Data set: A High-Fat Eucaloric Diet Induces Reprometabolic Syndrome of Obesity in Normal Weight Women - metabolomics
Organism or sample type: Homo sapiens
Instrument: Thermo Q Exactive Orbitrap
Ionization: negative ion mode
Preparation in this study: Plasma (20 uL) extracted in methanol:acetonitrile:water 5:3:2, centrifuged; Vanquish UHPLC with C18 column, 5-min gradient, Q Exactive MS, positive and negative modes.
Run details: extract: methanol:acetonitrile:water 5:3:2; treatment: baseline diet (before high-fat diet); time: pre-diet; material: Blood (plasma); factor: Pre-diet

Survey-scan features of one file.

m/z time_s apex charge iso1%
544.909 88 3.2e4 - -
640.891 88 3.0e4 - -
422.949 88 3.0e4 - -
612.896 88 2.9e4 - -
558.924 88 2.8e4 - -
534.926 88 2.6e4 - -
610.880 88 2.4e4 - -
598.880 88 2.3e4 - -
178.972 88 2.1e4 - -
596.865 88 2.0e4 - -
176.046 88 1.9e4 - -
143.991 88 1.8e4 - -
140.979 88 1.8e4 - -
166.993 88 3.6e5 - -
248.961 88 3.2e5 - -
180.972 88 3.2e5 1 4
316.985 88 3.1e5 1 7
330.964 88 2.8e5 1 7
248.997 88 2.6e5 - -
382.957 88 1.7e5 - -
316.948 88 1.5e5 - -
384.972 88 1.5e5 - -
450.944 88 1.2e5 - -
398.951 88 1.1e5 - -
518.932 88 1.0e5 - -
246.981 88 9.5e4 - -
142.995 88 7.9e4 - -
586.919 88 6.0e4 - -
466.939 88 5.8e4 - -
171.002 88 4.3e4 - -
654.907 88 4.3e4 - -
490.937 88 3.8e4 - -
548.942 88 3.7e4 - -
312.959 88 3.1e4 - -
452.923 88 2.6e4 - -
394.962 88 2.3e4 - -
722.895 88 2.2e4 - -
158.006 88 2.2e4 - -
356.889 88 1.9e4 - -
344.931 88 1.7e4 - -
286.974 88 1.5e4 - -
480.954 88 8.1e4 - -
600.935 88 7.4e4 - -
466.975 88 6.2e4 - -
328.985 88 5.6e4 - -
116.971 88 4.9e4 - -
736.911 88 3.4e4 - -
436.965 88 2.2e4 - -
640.927 88 2.2e4 - -
616.930 88 2.0e4 - -
626.911 88 1.9e4 - -
398.988 89 1.6e5 - -
396.972 89 1.5e5 - -
464.960 89 1.3e5 - -
532.947 89 1.1e5 - -
126.995 89 7.1e4 - -
668.923 89 5.2e4 - -
326.975 89 4.3e4 - -
504.952 89 2.7e4 - -
572.939 89 2.4e4 - -
818.912 89 2.1e4 - -
331.000 90 3.3e5 - -
412.967 90 1.9e5 - -
494.970 90 1.8e5 - -
413.004 90 1.6e5 - -
546.963 90 1.2e5 1 10
480.991 90 8.7e4 - -
614.950 90 7.9e4 - -
562.958 90 7.2e4 - -
696.954 90 7.2e4 - -
682.938 90 5.8e4 - -
345.983 90 5.4e4 - -
764.941 90 4.8e4 - -
195.992 90 4.3e4 - -
750.925 90 3.3e4 - -
586.956 90 2.4e4 - -
544.952 90 2.3e4 - -
726.966 90 2.2e4 - -
250.000 90 2.1e4 - -
462.950 90 2.1e4 - -
576.973 90 1.2e5 1 17
478.975 90 1.1e5 - -
628.966 90 8.8e4 - -
630.946 90 3.3e4 - -
846.944 90 3.2e4 - -
476.965 90 3.1e4 - -
832.929 90 2.1e4 - -
600.972 90 1.8e4 - -
662.959 90 1.6e4 - -
518.968 90 1.4e4 - -
140.998 90 2.6e4 - -
668.958 90 1.8e4 - -
426.983 91 4.2e5 1 12
100.998 91 2.2e5 - -
141.010 91 1.9e5 - -
560.978 91 1.2e5 1 16
410.988 91 1.1e5 - -
710.969 91 7.7e4 1 21
492.991 91 6.8e4 - -
141.007 91 6.8e4 - -
